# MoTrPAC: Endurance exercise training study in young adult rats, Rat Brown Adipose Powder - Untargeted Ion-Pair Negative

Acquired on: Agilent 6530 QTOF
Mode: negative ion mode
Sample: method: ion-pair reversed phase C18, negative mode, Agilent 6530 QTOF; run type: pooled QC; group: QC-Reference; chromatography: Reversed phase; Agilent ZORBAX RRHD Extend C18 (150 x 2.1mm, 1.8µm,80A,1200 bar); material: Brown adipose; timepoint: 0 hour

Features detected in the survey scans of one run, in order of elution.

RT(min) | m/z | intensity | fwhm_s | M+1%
5.94 | 308.957 | 2.2e3 | 9 | -
5.95 | 639.765 | 6.9e3 | 3 | -
5.95 | 541.789 | 6.1e3 | 4 | -
5.95 | 129.020 | 5.4e3 | 10 | -
5.95 | 87.010 | 5.4e3 | 9 | -
5.95 | 759.725 | 4.9e3 | 4 | -
5.95 | 582.068 | 4.6e3 | 4 | -
5.95 | 443.815 | 4.3e3 | 3 | -
5.95 | 463.956 | 4.2e3 | 4 | -
5.95 | 316.035 | 4.1e3 | 6 | 17
5.95 | 163.026 | 3.8e3 | 4 | -
5.95 | 290.946 | 3.4e3 | 8 | -
5.95 | 57.036 | 2.7e3 | 5 | -
5.95 | 857.700 | 2.2e3 | 3 | -
5.95 | 383.048 | 2.1e3 | 6 | -
5.95 | 977.662 | 2.1e3 | 3 | 33
5.95 | 345.276 | 1.9e3 | 6 | -
5.97 | 744.761 | 7.6e3 | 5 | -
5.97 | 624.801 | 6.0e3 | 4 | -
5.97 | 390.901 | 5.7e3 | 4 | -
5.97 | 630.820 | 4.7e3 | 5 | -
5.97 | 428.849 | 4.6e3 | 5 | -
5.97 | 101.026 | 4.4e3 | 4 | -
5.97 | 446.822 | 4.3e3 | 5 | -
5.97 | 618.163 | 4.3e3 | 4 | -
5.97 | 842.737 | 3.8e3 | 4 | -
5.97 | 800.004 | 2.9e3 | 5 | -
5.97 | 288.997 | 2.7e3 | 7 | -
5.97 | 836.099 | 2.3e3 | 4 | -
5.97 | 332.281 | 2.2e3 | 5 | -
5.97 | 664.756 | 2.2e3 | 5 | -
5.97 | 330.871 | 2.1e3 | 6 | -
5.97 | 544.797 | 2.0e3 | 4 | -
5.97 | 178.886 | 1.8e3 | 5 | -
5.99 | 384.253 | 7.5e3 | 5 | 18
5.99 | 532.842 | 7.3e3 | 6 | -
5.99 | 216.929 | 6.7e3 | 5 | -
5.99 | 646.784 | 5.3e3 | 6 | -
5.99 | 434.865 | 5.0e3 | 6 | -
5.99 | 422.209 | 4.9e3 | 5 | -
5.99 | 864.717 | 3.6e3 | 5 | -
5.99 | 1017.967 | 3.0e3 | 5 | -
5.99 | 652.800 | 2.9e3 | 7 | -
5.99 | 548.806 | 2.7e3 | 6 | -
5.99 | 750.777 | 2.4e3 | 6 | -
5.99 | 336.888 | 2.3e3 | 8 | -
5.99 | 762.733 | 2.1e3 | 6 | -
6.00 | 217.003 | 4.1e3 | 5 | -
6.02 | 766.744 | 2.1e3 | 5 | -
6.04 | 458.009 | 5.6e3 | 10 | -
6.04 | 457.013 | 3.3e3 | 6 | -
6.04 | 554.823 | 2.4e3 | 7 | -
6.04 | 270.797 | 2.3e3 | 16 | -
6.04 | 674.781 | 2.0e3 | 6 | -
6.05 | 456.011 | 6.0e3 | 16 | -
6.05 | 436.943 | 3.4e3 | 13 | 37
6.05 | 472.006 | 2.0e3 | 6 | -
6.05 | 450.827 | 1.8e3 | 8 | -
6.07 | 132.900 | 5.9e3 | 17 | -
6.07 | 474.004 | 1.8e3 | 9 | -
6.09 | 153.869 | 5.3e3 | 20 | -
6.09 | 137.892 | 4.1e3 | 17 | -
6.10 | 74.940 | 2.4e3 | 18 | -
6.12 | 957.969 | 5.7e3 | 21 | -
6.14 | 155.866 | 4.4e3 | 17 | -
6.15 | 94.925 | 2.7e3 | 15 | -
6.17 | 92.928 | 3.8e3 | 13 | -
6.19 | 146.866 | 3.1e3 | 14 | -
6.22 | 956.975 | 3.9e3 | 21 | -
6.24 | 197.808 | 1.9e3 | 12 | -
6.25 | 144.869 | 2.3e3 | 14 | -
6.30 | 259.023 | 2.2e3 | 7 | -
6.32 | 299.006 | 3.3e3 | 3 | -
6.32 | 316.980 | 2.1e3 | 6 | -
6.34 | 359.026 | 4.9e3 | 3 | -
6.34 | 247.013 | 4.7e3 | 4 | -
6.34 | 146.983 | 2.9e3 | 4 | -
6.34 | 171.027 | 2.5e3 | 3 | -
6.34 | 439.095 | 2.3e3 | 4 | -
6.34 | 180.921 | 2.3e3 | 3 | -
6.39 | 197.808 | 5.1e3 | 5 | -
6.39 | 195.810 | 4.2e3 | 6 | -
6.39 | 199.805 | 2.4e3 | 6 | -
6.40 | 231.969 | 2.1e3 | 7 | -
6.42 | 406.317 | 4.2e3 | 9 | 26
6.44 | 310.045 | 3.2e3 | 8 | -
6.44 | 370.224 | 2.3e3 | 11 | 30
6.45 | 531.062 | 7.3e3 | 6 | 21
6.45 | 501.052 | 5.4e3 | 6 | -
6.45 | 240.049 | 4.8e3 | 6 | -
6.45 | 325.008 | 4.2e3 | 6 | -
6.45 | 316.062 | 3.8e3 | 3 | -
6.45 | 437.023 | 3.7e3 | 6 | 28
6.45 | 204.048 | 3.3e3 | 6 | -
6.45 | 346.046 | 3.3e3 | 6 | -
6.45 | 422.059 | 3.2e3 | 8 | -
6.45 | 352.063 | 2.6e3 | 5 | -
6.45 | 549.036 | 2.2e3 | 5 | -
6.45 | 90.934 | 2.1e3 | 8 | -
6.45 | 643.073 | 2.0e3 | 7 | 38
